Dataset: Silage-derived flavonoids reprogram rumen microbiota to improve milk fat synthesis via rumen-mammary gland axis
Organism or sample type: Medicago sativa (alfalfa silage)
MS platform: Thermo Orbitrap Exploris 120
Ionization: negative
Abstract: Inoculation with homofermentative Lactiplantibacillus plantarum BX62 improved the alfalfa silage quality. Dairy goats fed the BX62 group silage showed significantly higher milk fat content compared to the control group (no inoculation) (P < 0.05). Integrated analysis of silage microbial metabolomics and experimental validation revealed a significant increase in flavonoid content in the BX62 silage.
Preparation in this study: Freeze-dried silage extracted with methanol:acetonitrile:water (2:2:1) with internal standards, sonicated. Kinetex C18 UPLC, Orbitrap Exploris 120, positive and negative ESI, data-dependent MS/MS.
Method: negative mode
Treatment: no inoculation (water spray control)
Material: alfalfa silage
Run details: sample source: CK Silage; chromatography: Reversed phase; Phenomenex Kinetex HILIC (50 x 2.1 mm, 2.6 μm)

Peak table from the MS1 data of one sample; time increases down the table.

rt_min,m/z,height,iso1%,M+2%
4.46,565.4450,9.7e5,-,-
4.46,383.2419,6.9e6,-,-
4.46,479.1935,5.2e6,25,-
4.46,103.0032,2.6e6,-,-
4.46,330.0686,2.2e6,-,-
4.46,639.4441,2.1e6,41,-
4.46,419.2450,1.7e6,-,-
4.46,617.4028,1.4e6,34,-
4.46,483.3310,1.3e6,-,-
4.46,378.1871,1.3e6,-,-
4.46,1059.6586,1.2e6,72,-
4.46,337.2166,1.0e6,-,-
4.46,813.4603,9.7e5,-,-
4.47,100.9331,7.5e6,-,-
4.47,463.2316,5.8e6,30,-
4.47,339.2525,3.0e6,-,-
4.47,331.2468,2.4e6,-,-
4.47,351.1684,1.7e6,-,-
4.47,378.2634,1.5e6,-,-
4.47,403.2463,1.5e6,-,-
4.47,171.1017,1.4e6,-,-
4.48,1089.6682,3.9e6,57,-
4.48,625.4079,2.5e6,42,-
4.48,273.1845,1.1e6,-,-
4.48,539.3561,9.8e5,-,-
4.48,619.4188,5.8e6,41,-
4.48,448.2378,2.7e6,51,-
4.48,897.4826,2.4e6,48,-
4.48,88.3842,2.2e6,-,-
4.48,281.2113,1.9e6,-,-
4.48,372.2011,1.8e6,-,-
4.48,609.4700,1.1e6,-,-
4.48,379.2472,9.6e5,-,-
4.49,405.2628,7.2e6,23,-
4.49,601.4080,2.8e6,42,-
4.49,1105.6622,1.7e6,62,32
4.49,75.0084,1.6e6,-,-
4.49,399.2373,9.7e5,-,-
4.50,357.2631,2.1e6,-,-
4.50,183.1381,1.6e6,-,-
4.50,223.1328,1.8e6,-,-
4.50,271.1901,1.3e6,-,-
4.50,433.2342,1.2e6,-,-
4.51,88.3845,4.1e6,-,-
4.51,831.4269,3.2e6,46,45
4.51,189.2511,2.5e6,-,-
4.51,521.7679,2.2e6,-,-
4.51,279.1955,1.7e6,-,-
4.51,88.4960,1.6e6,-,-
4.51,370.2582,1.3e6,-,-
4.51,267.1957,1.0e6,-,-
4.51,426.3207,1.0e6,-,-
4.51,283.1900,9.9e5,-,-
4.51,415.2471,9.8e5,-,-
4.52,393.2266,2.6e6,32,-
4.52,141.0160,1.1e6,-,-
4.52,417.2627,1.3e6,-,-
4.53,171.1382,7.7e6,11,-
4.53,521.2661,3.9e6,29,-
4.53,408.2372,3.6e6,26,-
4.53,1037.5277,3.1e6,70,21
4.53,390.2630,2.8e6,24,-
4.53,1043.5462,1.1e6,51,-
4.53,365.2320,1.0e6,-,-
4.54,1091.6844,1.7e6,68,23
4.55,635.4125,2.3e6,-,-
4.55,185.1173,1.3e6,-,-
4.55,358.2220,1.2e6,-,-
4.55,1055.5396,1.1e6,114,-
4.55,298.2346,1.0e6,-,-
4.55,385.2576,3.0e6,20,-
4.55,351.2290,2.7e6,17,-
4.55,377.2290,2.5e6,24,-
4.55,613.4423,1.5e6,-,-
4.55,611.4866,1.2e6,-,-
4.56,100.9331,6.9e6,-,-
4.56,283.2630,3.2e6,-,-
4.56,527.2292,1.2e6,67,-
4.56,233.0841,1.9e6,-,-
4.56,645.3619,1.8e6,35,-
4.56,453.0837,1.1e6,27,-
4.56,387.3089,1.0e6,-,-
4.57,399.2730,4.3e6,28,-
4.57,283.2270,1.3e6,-,-
4.57,479.2896,1.2e6,27,-
4.57,408.2740,1.1e6,-,-
4.58,1103.5146,2.7e6,54,-
4.58,881.4133,2.2e6,56,-
4.58,341.2685,1.0e6,-,-
4.59,405.2628,3.6e6,24,-
4.59,221.1536,1.9e6,-,-
4.59,375.2126,1.2e6,-,-
4.60,100.9331,7.6e6,-,-
4.60,255.2318,3.0e6,-,-
4.60,587.4293,2.5e6,43,-
4.60,925.5164,2.3e6,48,17
4.60,363.2503,1.1e6,-,-
4.60,579.2935,9.7e5,49,-
4.60,417.2394,7.1e6,25,36
4.60,372.1398,5.5e6,-,-
4.60,362.2447,2.5e6,-,-
4.60,415.1632,1.1e6,-,-
4.61,269.2109,8.2e6,17,-
4.61,404.2782,6.4e6,28,-
4.61,444.2576,3.1e6,29,-
4.61,432.2948,2.6e6,25,-
4.61,199.1329,1.7e6,-,-
4.61,373.1309,1.5e6,-,-
4.61,355.2839,1.4e6,-,-
4.62,347.1976,6.5e6,22,27
4.62,909.4814,6.2e6,49,24
4.62,607.4552,6.0e6,38,10
4.62,402.2838,3.0e6,22,-
4.62,372.2732,2.7e6,-,-
4.62,605.4398,2.2e6,45,-
4.62,367.2463,1.3e6,-,-
4.62,411.2733,9.6e5,-,-
4.62,623.4495,1.7e6,40,-
4.62,557.4397,1.2e6,35,-
4.63,277.2158,3.4e6,19,-
4.63,469.2901,2.9e6,29,-
4.63,386.2894,2.2e6,24,-
4.63,442.2726,1.4e6,28,-
4.63,461.2887,1.0e6,-,-
4.64,395.2776,3.8e6,24,-
4.64,395.1701,3.3e6,-,-
4.64,250.1438,2.6e6,-,-
4.64,383.2790,1.7e6,-,-
4.64,693.3464,1.4e6,39,-
4.64,567.4600,1.4e6,33,-
4.64,525.3781,9.6e5,38,-
4.64,281.2113,9.6e5,-,-
4.64,941.5000,4.6e6,-,-
4.64,299.2209,1.4e6,-,-
4.65,166.0396,1.9e6,-,-
4.65,477.1250,1.5e6,41,-
4.66,422.2895,3.6e6,32,-
4.66,431.2421,9.4e5,-,-
4.66,975.4681,4.0e6,49,47
4.66,523.3620,2.3e6,-,-
4.66,939.9937,9.7e5,-,-
4.66,434.2213,9.5e5,35,-
4.67,403.2505,6.7e6,23,-
4.67,394.2946,3.1e6,25,-
4.67,621.4344,2.7e6,39,-
4.67,379.2833,1.8e6,22,-
4.67,621.2329,1.7e6,45,-
4.67,465.3207,1.3e6,39,-
4.67,435.2498,1.1e6,-,-
4.67,279.2317,1.0e6,-,-
4.68,379.2454,4.1e6,22,-
4.68,355.2000,1.0e6,-,-
4.69,319.2261,2.3e6,17,-
4.69,360.2370,2.0e6,-,-
4.69,357.2176,9.8e5,-,-
4.70,387.2733,4.3e6,27,-
4.70,617.4736,3.8e6,33,-
4.70,507.3673,1.9e6,36,-
4.70,675.3359,1.8e6,41,-
4.70,519.3309,1.4e6,30,-
4.70,74.3114,1.2e6,-,-
4.70,779.4191,2.4e6,43,14
4.70,392.2782,1.5e6,-,-
4.70,588.4745,1.5e6,45,-
4.70,215.1641,1.1e6,-,-
4.70,345.0242,1.0e6,-,-
4.71,438.2631,4.4e6,36,-
4.71,191.0188,1.5e6,-,-
4.71,465.2476,1.0e6,-,-
4.71,735.3660,9.9e5,74,-
4.72,640.5133,2.3e6,34,-
4.72,903.4886,1.4e6,57,-
4.72,481.1365,1.4e6,22,-
4.72,601.1940,9.4e5,-,-
4.72,654.5288,2.6e6,37,-
4.72,641.2163,2.0e6,45,39
4.72,397.2579,1.9e6,25,-
4.72,481.2094,1.7e6,26,-
4.72,283.2269,1.3e6,-,-
4.72,411.2858,1.1e6,-,-
4.72,425.2522,1.0e6,-,-
4.72,615.4931,1.0e6,-,-
4.73,405.2588,3.6e6,25,-
4.73,380.2364,2.4e6,23,-
4.73,342.2631,1.5e6,-,-
4.73,471.3064,1.4e6,28,-
4.73,668.2339,1.4e6,38,-
4.73,335.1490,1.1e6,-,-
4.73,402.2835,1.0e6,-,-
4.73,446.3722,1.0e6,-,-
4.74,419.2746,7.6e6,22,-
4.74,416.2999,3.0e6,23,-
4.74,503.2746,1.4e6,31,-
4.74,466.2789,2.0e6,23,-
4.74,446.3109,1.3e6,-,-
4.74,618.5075,9.5e5,33,-
4.75,285.2423,5.2e6,16,-
4.75,299.2213,1.6e6,-,-
4.75,363.2160,1.3e6,-,-
4.75,386.2892,1.2e6,-,-
4.75,647.3774,1.2e6,-,-
4.75,669.3754,1.1e6,40,34
4.76,449.2851,3.5e6,25,-
4.76,383.2537,1.7e6,-,-
4.76,921.4819,1.5e6,57,-
4.76,410.2890,1.3e6,-,-
4.76,616.4937,1.1e6,-,-
4.76,343.2837,1.1e6,-,-
4.76,550.2323,1.5e6,50,-
4.76,253.1061,1.3e6,-,-
4.76,370.2577,1.1e6,24,-
4.77,517.3880,4.0e6,35,-
4.77,456.2739,2.3e6,24,-
4.77,354.2633,2.1e6,20,-
4.77,349.2135,2.0e6,21,32
4.77,410.2530,2.0e6,19,-
4.78,243.1955,8.1e6,18,-
4.78,75.2619,1.2e6,-,-
4.78,117.0188,4.4e6,-,-
4.78,809.4303,2.5e6,44,-
4.78,445.3669,1.8e6,-,-
4.78,307.2265,1.3e6,28,-
4.78,433.2572,1.2e6,30,-
4.79,610.4584,4.4e6,39,34
4.79,793.4362,2.9e6,41,-
4.79,616.2533,2.4e6,60,-
4.79,637.4774,2.4e6,40,-
4.79,426.2840,1.6e6,27,-
4.79,414.2842,1.4e6,-,-
4.79,663.3722,1.4e6,40,-
4.79,450.2615,1.1e6,39,37
4.80,291.1954,3.0e6,21,-
4.80,425.2653,1.4e6,20,-
4.80,338.1719,9.9e5,44,-
4.80,362.2684,4.7e6,22,-
4.80,398.2451,3.3e6,23,28
4.80,265.0740,2.2e6,-,-
4.81,365.2680,5.8e6,25,-
4.81,468.2949,2.9e6,28,-
4.81,337.1415,2.8e6,21,37
4.81,323.2579,2.6e6,22,-
4.81,361.1857,2.2e6,21,-
4.81,401.2449,1.2e6,-,-
4.82,301.1648,3.1e6,18,-
4.82,374.2450,2.4e6,21,28
4.82,398.2895,2.2e6,30,-
4.82,639.4018,1.8e6,43,32
4.82,396.3102,4.0e6,23,-
4.82,601.4087,1.8e6,-,-
4.82,321.2421,1.8e6,24,-
4.82,666.4202,1.4e6,44,-
4.82,841.4840,1.1e6,46,30
4.82,396.9184,1.0e6,-,-
4.82,398.9156,9.8e5,-,-
4.83,404.2558,1.6e6,-,-
4.84,75.2622,3.5e6,-,-
4.84,505.3514,2.0e6,39,-
4.84,699.3333,1.7e6,42,-
4.84,75.3737,1.3e6,-,-
4.84,666.0572,9.5e5,47,-
4.84,551.4297,2.9e6,37,-
4.84,619.2548,1.1e6,-,-
4.84,72.9928,1.1e6,-,-
4.85,442.2945,5.4e6,32,-
4.85,333.2186,4.5e6,19,28
4.85,527.2145,3.0e6,24,-
4.85,362.9577,1.0e6,-,-
4.85,387.0019,9.9e5,-,-
4.86,449.3254,4.6e6,34,-
4.86,447.2733,1.5e6,-,-
4.86,597.5078,2.4e6,36,-
4.86,303.0133,2.0e6,19,-
4.86,485.3025,1.7e6,35,31
4.86,316.2555,9.9e5,-,-
4.87,251.0947,3.3e6,-,-
4.87,279.1952,3.0e6,19,-
4.87,389.2890,1.8e6,25,-
4.87,446.3020,1.4e6,-,-
4.87,394.2712,1.1e6,-,-
4.87,447.3085,1.1e6,-,-
4.88,847.4970,4.2e6,62,20
4.88,1095.4723,4.0e6,79,33
4.88,551.1459,3.2e6,47,33
4.88,761.3796,1.8e6,55,-
4.88,165.0400,6.4e6,-,-
4.88,240.0576,6.3e6,7,-
4.88,315.2525,5.3e6,-,-
4.88,501.0854,5.0e6,29,8
4.88,241.0553,4.8e6,-,-
4.88,224.0261,4.6e6,-,-
4.88,225.0242,4.2e6,-,-
4.88,524.1096,3.5e6,39,26
4.88,379.2139,2.5e6,23,-
4.88,229.1798,2.4e6,14,-
4.88,583.2094,2.1e6,47,36
4.88,367.2471,1.8e6,24,-
4.88,473.3218,1.7e6,28,-
4.88,610.2281,1.6e6,27,-
4.88,389.1799,1.2e6,-,-
4.89,795.4130,3.0e6,39,-
4.89,605.4394,2.6e6,39,-
4.89,411.1312,1.8e6,-,-
4.89,779.4192,1.7e6,42,-
4.89,825.4252,1.2e6,47,-
4.89,381.1902,1.1e6,-,-
4.89,386.2528,9.7e5,-,-
4.89,424.2815,9.7e5,-,-
4.90,376.2606,4.5e6,23,25
4.90,417.2626,1.3e6,34,-
4.90,403.2798,9.4e5,-,-
4.90,225.1849,5.1e6,14,-
4.91,269.2110,4.3e6,16,-
4.91,406.2712,2.0e6,26,34
4.92,385.2691,3.5e6,19,-
4.92,480.3081,2.7e6,31,35
4.92,363.2523,2.7e6,22,-
4.92,839.4036,4.5e6,43,-
4.92,412.3050,1.6e6,-,-
4.92,428.3363,1.6e6,-,-
4.92,586.4819,1.5e6,-,-
4.92,404.2922,1.4e6,27,-
4.92,257.2111,1.2e6,-,-
4.93,339.2524,5.5e6,23,-
4.93,469.3151,1.1e6,-,-
4.93,89.9338,1.1e6,-,-
4.93,412.3418,1.0e6,-,-
4.94,485.9300,1.0e6,-,-
4.95,375.1829,3.7e6,-,-
4.95,633.2696,2.1e6,42,-
4.95,426.9467,9.8e5,-,-
4.95,750.3860,2.4e6,47,39
4.95,460.9079,1.6e6,-,-
4.95,487.9269,1.1e6,-,-
4.96,594.2649,1.9e6,29,-
4.96,585.4136,1.6e6,41,-
4.96,458.9107,1.6e6,-,-
4.96,475.3409,1.3e6,30,-
4.96,647.3769,1.1e6,45,-
4.96,607.4551,1.0e6,43,-
4.97,563.4297,2.4e6,30,-
4.97,400.2606,1.5e6,-,-
4.97,364.2838,1.4e6,33,-
4.97,182.9878,1.2e6,-,-
4.97,462.9050,1.1e6,-,-
4.97,599.4083,1.0e6,-,-
4.97,798.3706,1.0e6,43,40
4.98,213.1850,6.6e6,12,-
4.98,607.2539,4.8e6,37,11
4.98,391.1776,1.2e6,-,-
4.98,499.9456,1.1e6,-,-
4.99,623.2489,1.3e6,39,-
4.99,501.9424,1.2e6,-,-
4.99,341.2679,1.9e6,-,-
4.99,535.9033,1.2e6,-,-
5.00,389.2446,7.1e6,23,31
5.00,413.2888,6.4e6,24,-
5.00,533.9066,1.1e6,-,-
5.00,337.3100,9.6e5,-,-
5.01,329.1873,6.5e6,19,34
5.01,587.4294,6.2e6,44,10
5.01,489.3566,5.5e6,35,-
5.01,356.2061,3.3e6,-,-
5.01,501.3203,2.4e6,32,-
5.01,525.3337,2.0e6,-,-
5.01,474.9237,1.6e6,-,-
5.01,472.9265,1.6e6,-,-
5.01,506.8877,1.6e6,-,-
5.01,494.8689,1.5e6,-,-
5.01,510.8815,1.4e6,-,-
5.01,748.3696,9.9e5,-,-
5.01,444.3100,5.8e6,28,-
5.01,631.4917,3.3e6,63,-
5.01,508.8844,2.1e6,-,-
5.01,312.2533,1.9e6,-,-
5.01,999.5032,1.8e6,-,-
5.01,492.8719,1.3e6,-,-
5.01,581.4400,1.3e6,40,-
5.01,438.9654,1.2e6,-,-
5.01,373.2033,1.1e6,-,-
5.01,476.9204,1.0e6,-,-
5.01,496.8659,1.0e6,-,-
5.01,398.3255,9.7e5,-,-
5.02,593.2619,7.8e6,-,-
5.02,481.1364,7.8e6,-,-
5.02,299.2573,5.0e6,-,-
5.02,440.2785,1.5e6,-,-
5.02,751.1305,1.4e6,-,-
5.02,435.2036,1.0e6,-,-
5.02,885.4754,1.0e6,72,48
5.02,381.3354,9.8e5,-,-
5.03,1183.5243,3.9e6,91,34
5.03,369.2632,1.7e6,-,-
5.03,479.1935,1.6e6,32,-
5.03,715.1736,1.3e6,46,92
5.03,410.3254,1.1e6,-,-
5.03,733.3781,9.5e5,57,-
5.03,998.5003,5.5e6,-,-
5.03,377.1401,2.4e6,-,-
5.03,681.2120,1.1e6,-,-
5.03,691.4317,1.1e6,-,-
